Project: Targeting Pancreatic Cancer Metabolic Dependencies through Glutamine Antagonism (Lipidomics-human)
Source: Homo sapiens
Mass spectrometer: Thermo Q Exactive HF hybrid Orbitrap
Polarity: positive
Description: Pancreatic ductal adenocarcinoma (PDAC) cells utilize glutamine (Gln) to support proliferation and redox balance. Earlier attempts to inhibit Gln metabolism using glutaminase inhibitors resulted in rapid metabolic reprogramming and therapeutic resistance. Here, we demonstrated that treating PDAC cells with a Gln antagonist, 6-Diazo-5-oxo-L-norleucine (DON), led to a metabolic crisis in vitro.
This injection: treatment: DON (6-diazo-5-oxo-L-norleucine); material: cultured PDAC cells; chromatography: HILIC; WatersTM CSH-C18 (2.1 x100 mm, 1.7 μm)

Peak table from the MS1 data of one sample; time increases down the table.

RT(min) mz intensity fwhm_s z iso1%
6.92 77.7889 3.6e4 16 - -
6.92 394.1602 3.6e4 17 - -
6.92 395.0744 3.4e4 11 - -
6.92 77.7401 3.2e4 16 - -
6.92 189.0328 3.2e4 24 - -
6.92 220.2424 3.0e4 9 - -
6.92 410.1374 2.9e4 16 - -
6.92 401.1202 2.9e4 20 - -
6.92 121.4457 2.9e4 16 - -
6.92 77.8004 2.8e4 15 - -
6.92 353.1462 2.6e4 8 - -
6.92 121.5321 2.6e4 12 - -
6.92 79.0545 2.4e4 16 - -
6.94 152.1075 1.9e5 12 - -
6.94 158.0899 1.6e5 17 - -
6.94 121.4919 1.5e5 14 - -
6.94 212.0381 1.4e5 13 - -
6.94 77.7447 1.2e5 8 - -
6.94 77.7330 1.1e5 5 - -
6.94 124.0413 7.0e4 26 - -
6.94 77.7711 6.2e4 10 - -
6.94 121.5038 6.2e4 16 - -
6.94 121.5192 5.6e4 6 - -
6.94 77.7616 5.2e4 10 - -
6.94 121.5250 5.1e4 8 - -
6.94 485.9674 5.0e4 13 - -
6.94 77.7460 4.9e4 13 - -
6.94 121.4975 4.8e4 15 - -
6.94 121.4506 4.3e4 16 - -
6.94 215.0940 4.2e4 24 - -
6.94 348.0014 4.1e4 16 - -
6.94 347.2423 3.8e4 14 - -
6.94 121.5016 3.7e4 17 - -
6.94 445.1637 3.5e4 35 - -
6.94 121.4592 3.4e4 19 - -
6.94 121.5094 2.8e4 13 - -
6.94 162.0915 2.7e4 12 - -
6.94 174.1126 2.7e4 10 - -
6.94 78.0468 2.4e4 9 - -
6.94 240.1516 2.3e4 14 - -
6.94 95.0496 2.3e4 17 - -
6.96 77.7668 1.2e5 7 - -
6.96 103.9558 1.0e5 226 - -
6.96 127.0728 6.2e4 193 - -
6.96 159.0278 4.4e4 18 - -
6.96 132.0808 4.1e4 17 - -
6.96 185.1104 3.5e4 9 - -
6.96 105.0451 3.4e4 49 - -
6.96 250.1283 2.7e4 13 - -
6.98 212.1505 1.5e5 24 - -
6.98 77.7443 1.4e5 15 - -
6.98 77.7326 8.5e4 6 - -
6.98 110.0604 3.0e4 28 - -
7.00 294.1541 1.7e5 21 - -
7.00 233.9148 8.4e4 26 - -
7.00 244.0253 5.0e4 15 - -
7.00 193.1335 3.3e4 39 - -
7.00 421.1368 3.3e4 23 - -
7.00 262.1163 3.0e4 10 - -
7.00 198.1237 2.8e4 30 - -
7.00 216.2260 2.5e4 13 - -
7.02 276.1435 9.8e4 23 - -
7.02 279.0931 5.9e4 13 - -
7.02 282.2171 5.2e4 22 - -
7.02 182.0239 3.1e4 12 - -
7.02 171.1380 2.8e4 14 - -
7.04 212.1514 1.2e5 26 - -
7.04 148.0603 4.5e4 16 - -
7.04 285.0516 3.6e4 29 - -
7.04 240.1421 3.5e4 32 - -
7.04 144.9515 2.5e4 13 - -
7.07 77.7340 3.4e4 24 - -
7.07 225.9477 2.6e4 46 - -
7.07 211.0539 2.5e4 9 - -
7.09 214.1800 2.3e4 22 - -
7.11 228.0977 1.3e5 14 - -
7.11 174.0761 1.1e5 16 - -
7.11 235.9127 6.6e4 22 - -
7.11 168.0655 3.5e4 28 - -
7.11 250.0426 3.1e4 39 - -
7.11 171.9595 2.4e4 9 - -
7.13 262.1645 5.2e4 16 - -
7.13 121.4714 4.9e4 5 - -
7.13 141.0508 4.3e4 21 - -
7.13 162.9291 3.1e4 15 - -
7.18 128.9537 1.6e5 13 - -
7.18 144.9276 2.4e4 16 - -
7.20 137.9840 4.0e4 17 - -
7.20 96.9578 3.4e4 15 - -
7.22 124.0413 8.2e4 40 - -
7.22 145.0144 2.3e4 7 - -
7.25 183.1129 1.3e5 19 - -
7.25 188.1281 6.6e4 16 - -
7.25 235.0902 2.3e4 12 - -
7.29 86.1110 1.1e5 7 - -
7.29 121.4707 6.5e4 4 - -
7.29 126.0664 5.8e4 47 - -
7.29 144.9507 3.4e4 57 - -
7.29 138.0551 2.4e4 22 - -
7.33 77.7669 5.7e4 8 - -
7.36 121.5137 9.0e4 6 - -
7.36 77.7440 8.7e4 9 - -
7.36 221.0919 7.2e4 17 - -
7.38 121.4931 8.4e4 16 - -
7.38 183.1856 6.8e4 31 - -
7.38 432.2367 4.7e4 13 - -
7.38 319.0540 2.8e4 16 - -
7.40 240.2067 1.5e5 43 - -
7.40 139.0901 9.5e4 9 - -
7.40 422.1369 8.9e4 30 1 18
7.40 77.7442 8.4e4 16 - -
7.40 136.0756 6.3e4 11 - -
7.40 485.9691 5.0e4 9 - -
7.40 210.0790 4.9e4 15 - -
7.40 293.1277 4.8e4 11 - -
7.40 77.7310 3.9e4 9 - -
7.40 296.0526 3.5e4 9 - -
7.40 141.1234 3.3e4 9 - -
7.40 312.1104 3.2e4 21 - -
7.40 219.0973 2.9e4 17 - -
7.40 211.0751 2.6e4 46 - -
7.40 77.7547 2.3e4 11 - -
7.40 259.1187 2.3e4 18 - -
7.43 94.0657 1.4e5 43 - -
7.43 91.1075 1.3e5 17 - -
7.43 192.0655 9.6e4 18 - -
7.43 326.1917 5.9e4 17 - -
7.43 184.0030 5.6e4 16 - -
7.43 77.7669 5.2e4 5 - -
7.43 456.2036 3.4e4 12 - -
7.43 140.1252 3.1e4 16 - -
7.43 135.1016 2.7e4 51 - -
7.43 277.1507 2.7e4 43 - -
7.43 364.1384 2.4e4 13 - -
7.45 121.4696 1.2e5 8 - -
7.45 121.5136 1.2e5 8 - -
7.45 121.4910 9.0e4 6 - -
7.45 77.7779 7.3e4 15 - -
7.45 121.5369 6.5e4 16 - -
7.45 131.7424 6.0e4 19 - -
7.45 92.1270 5.8e4 16 - -
7.45 87.1032 5.4e4 16 - -
7.45 274.0705 4.7e4 12 - -
7.45 146.0601 4.2e4 22 - -
7.45 349.1865 3.4e4 10 - -
7.45 225.0293 2.4e4 12 - -
7.47 139.1491 1.3e5 12 - -
7.47 77.7663 1.3e5 11 - -
7.47 134.1086 1.2e5 16 1 16
7.47 77.7433 1.2e5 9 - -
7.47 121.4707 1.2e5 13 - -
7.47 198.0874 7.4e4 16 - -
7.47 133.1324 7.2e4 8 - -
7.47 485.9760 7.0e4 8 - -
7.47 416.2594 6.8e4 14 1 37
7.47 77.7320 6.8e4 5 - -
7.47 77.7332 6.0e4 16 - -
7.47 130.0762 3.8e4 15 - -
7.47 236.1490 3.3e4 14 - -
7.47 121.5092 2.7e4 17 - -
7.47 121.5041 2.6e4 9 - -
7.49 259.1034 1.2e5 18 - -
7.49 154.0839 1.2e5 17 - -
7.49 440.1474 1.1e5 35 - -
7.49 121.5150 1.1e5 12 - -
7.49 139.1480 1.0e5 17 - -
7.49 107.9672 7.8e4 13 - -
7.49 173.1285 6.6e4 16 - -
7.49 77.7766 6.2e4 6 - -
7.49 281.0852 5.5e4 18 - -
7.49 340.1174 4.7e4 14 - -
7.49 210.0795 4.5e4 10 - -
7.49 486.1476 3.7e4 12 - -
7.49 121.5241 2.9e4 22 - -
7.49 77.7601 2.6e4 18 - -
7.49 171.1378 2.4e4 15 - -
7.49 458.2006 2.4e4 9 - -
7.51 139.0892 1.3e5 13 - -
7.51 77.7670 1.1e5 6 - -
7.51 156.0414 6.7e4 16 - -
7.51 121.4492 6.2e4 13 - -
7.51 77.7778 6.1e4 7 - -
7.51 92.0947 5.3e4 19 - -
7.51 430.1850 4.7e4 12 - -
7.51 231.0739 3.5e4 16 - -
7.51 77.7557 2.8e4 28 - -
7.51 423.2766 2.6e4 13 - -
7.53 86.1110 1.4e5 16 - -
7.53 93.0452 1.4e5 21 - -
7.53 77.7448 1.2e5 6 - -
7.53 103.9558 7.1e4 33 - -
7.53 121.4492 6.0e4 18 - -
7.53 485.9838 6.0e4 10 - -
7.53 121.5377 5.7e4 15 - -
7.53 89.0554 5.0e4 11 - -
7.53 77.7216 3.5e4 29 - -
7.53 414.2076 3.3e4 9 - -
7.53 327.1062 2.4e4 16 - -
7.53 168.0254 2.3e4 11 - -
7.55 121.5165 1.2e5 10 - -
